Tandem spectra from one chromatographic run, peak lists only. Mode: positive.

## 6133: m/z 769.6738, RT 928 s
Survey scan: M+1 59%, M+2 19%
strong (>30%): 214.987 229.001
medium (5-30%): 56.025 91.997 109.905 122.111 184.074 197.011 213.005 232.996 247.011 295.169 514.757

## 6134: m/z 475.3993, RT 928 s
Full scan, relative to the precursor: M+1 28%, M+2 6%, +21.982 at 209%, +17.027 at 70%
strong (>30%): 64.977 155.018 171.013 273.343 357.145 475.399
medium (5-30%): 66.035 229.018 239.111

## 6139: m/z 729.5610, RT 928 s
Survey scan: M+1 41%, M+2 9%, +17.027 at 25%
strong (>30%): 104.992 292.119 300.285 315.998 400.042 485.131 647.552 699.254
medium (5-30%): 60.056 65.924 75.031 98.959

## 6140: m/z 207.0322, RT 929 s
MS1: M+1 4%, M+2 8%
strong (>30%): 60.056 207.033
medium (5-30%): 95.086 133.101 142.086

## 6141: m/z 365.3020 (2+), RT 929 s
strong (>30%): 185.042 203.052
weak (<5%): 365.302

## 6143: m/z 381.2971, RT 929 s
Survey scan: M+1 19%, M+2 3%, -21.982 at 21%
strong (>30%): 381.293
medium (5-30%): 91.998 135.001 229.000 272.739 360.673

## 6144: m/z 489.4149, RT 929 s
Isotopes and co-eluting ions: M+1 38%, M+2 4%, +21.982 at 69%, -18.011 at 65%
strong (>30%): 54.891 82.875 83.065 239.790 395.323

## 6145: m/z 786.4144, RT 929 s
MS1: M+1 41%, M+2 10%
strong (>30%): 184.074 274.033 658.720 678.727

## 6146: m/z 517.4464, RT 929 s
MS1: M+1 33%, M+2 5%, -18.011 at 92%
strong (>30%): 67.986 91.991 124.026 141.979 285.933 337.142

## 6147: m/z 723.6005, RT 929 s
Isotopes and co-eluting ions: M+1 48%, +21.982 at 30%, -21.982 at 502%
strong (>30%): 723.600
medium (5-30%): 67.964 74.931 138.896 176.029 188.032 315.800 345.905 631.230

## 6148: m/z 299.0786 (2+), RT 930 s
strong (>30%): 301.059
medium (5-30%): 283.049 285.027
weak (<5%): 62.982 73.047 83.085 86.266 89.007 91.057 103.243 166.545 172.364 227.040 236.732 247.710 267.018 268.997 272.471

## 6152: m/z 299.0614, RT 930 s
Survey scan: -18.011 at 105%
strong (>30%): 283.048 285.028
medium (5-30%): 73.047 91.057 124.073 135.003 227.040 237.143 267.017 268.717 268.996 281.056 299.064

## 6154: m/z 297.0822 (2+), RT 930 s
strong (>30%): 299.061
medium (5-30%): 281.050 283.030
weak (<5%): 73.047 91.057 225.042 265.019 266.998

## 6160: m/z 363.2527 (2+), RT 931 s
strong (>30%): 57.070 149.023
weak (<5%): 65.490 68.712 77.428 89.007 99.117 104.992 113.033 130.859 145.841 160.149 167.034 222.945 296.409

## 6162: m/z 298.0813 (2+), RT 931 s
strong (>30%): 300.061
medium (5-30%): 282.050 284.030
weak (<5%): 73.047 91.057 226.042 266.021 267.998 283.030

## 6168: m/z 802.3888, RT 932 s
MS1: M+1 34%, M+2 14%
strong (>30%): 101.019 108.987 144.943 184.074 221.164 356.672

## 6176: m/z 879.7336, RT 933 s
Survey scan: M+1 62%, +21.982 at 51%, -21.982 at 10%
strong (>30%): 184.073
medium (5-30%): 86.097 125.000 185.077 573.366
weak (<5%): 237.980 266.085 697.119

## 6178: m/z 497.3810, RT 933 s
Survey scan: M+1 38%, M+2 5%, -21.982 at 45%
strong (>30%): 59.930 91.991 102.941 152.972 187.091 476.563 497.380

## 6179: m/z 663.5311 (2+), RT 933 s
strong (>30%): 439.203 495.266 551.328
medium (5-30%): 88.961 126.349 129.735 164.919 295.782 383.140 389.833

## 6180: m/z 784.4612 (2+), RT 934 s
strong (>30%): 56.747 59.346 60.382 66.830 77.828 125.204 143.860 158.237 173.057 210.394 213.569 273.973 483.654

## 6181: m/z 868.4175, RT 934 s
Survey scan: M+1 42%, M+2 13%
strong (>30%): 104.992
medium (5-30%): 70.031 91.998 272.120 539.803 635.425 701.554 740.445

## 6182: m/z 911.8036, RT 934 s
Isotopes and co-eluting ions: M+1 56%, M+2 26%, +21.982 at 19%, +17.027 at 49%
strong (>30%): 79.926 93.074 146.982 184.073 185.119 475.069 714.200 911.795

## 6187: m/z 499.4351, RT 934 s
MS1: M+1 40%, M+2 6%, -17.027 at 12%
strong (>30%): 171.014
medium (5-30%): 153.003 155.019 223.118 239.112 391.307 475.397
weak (<5%): 51.061 137.009 261.729 275.773 368.230

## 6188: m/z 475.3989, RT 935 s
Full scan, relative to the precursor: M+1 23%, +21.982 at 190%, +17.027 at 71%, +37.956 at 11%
strong (>30%): 155.019 171.014
medium (5-30%): 55.014 72.063 357.146

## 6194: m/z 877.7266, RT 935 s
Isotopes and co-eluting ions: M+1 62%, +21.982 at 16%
strong (>30%): 184.073
medium (5-30%): 86.096 91.998 185.078
weak (<5%): 73.068 257.321 726.492 762.425 827.251

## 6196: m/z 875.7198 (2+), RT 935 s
strong (>30%): 184.073
medium (5-30%): 86.096 125.000
weak (<5%): 64.155 72.031 91.999 97.576 105.589 117.754 185.077 345.105 504.867 619.304 867.185

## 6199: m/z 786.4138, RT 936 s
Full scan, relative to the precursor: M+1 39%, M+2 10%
strong (>30%): 54.946 86.965 121.109 121.921 123.137 133.897 184.073 311.905 374.037 444.400 469.972 509.221 527.220 786.408

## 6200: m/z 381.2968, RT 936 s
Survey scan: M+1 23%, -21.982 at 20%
strong (>30%): 381.296
medium (5-30%): 83.085 89.064 91.991

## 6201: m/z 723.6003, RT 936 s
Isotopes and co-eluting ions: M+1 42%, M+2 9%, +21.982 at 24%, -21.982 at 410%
strong (>30%): 723.600
medium (5-30%): 120.938 198.215 217.805 308.133 315.952 404.676 534.277

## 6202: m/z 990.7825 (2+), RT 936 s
strong (>30%): 285.009 299.061 355.069 356.070 359.027 360.029
medium (5-30%): 167.055 223.064 225.042 268.977 286.010 300.063 301.058 357.068 361.026 429.090 430.090 1694.636

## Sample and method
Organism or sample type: Homo sapiens
Instrument: Thermo Q Exactive Orbitrap
Sample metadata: genotype: wild type; strain: A549; time: 24 hours; method: reversed phase C18, positive mode; material: lung cancer cells; sample source: A549 cell line
Title: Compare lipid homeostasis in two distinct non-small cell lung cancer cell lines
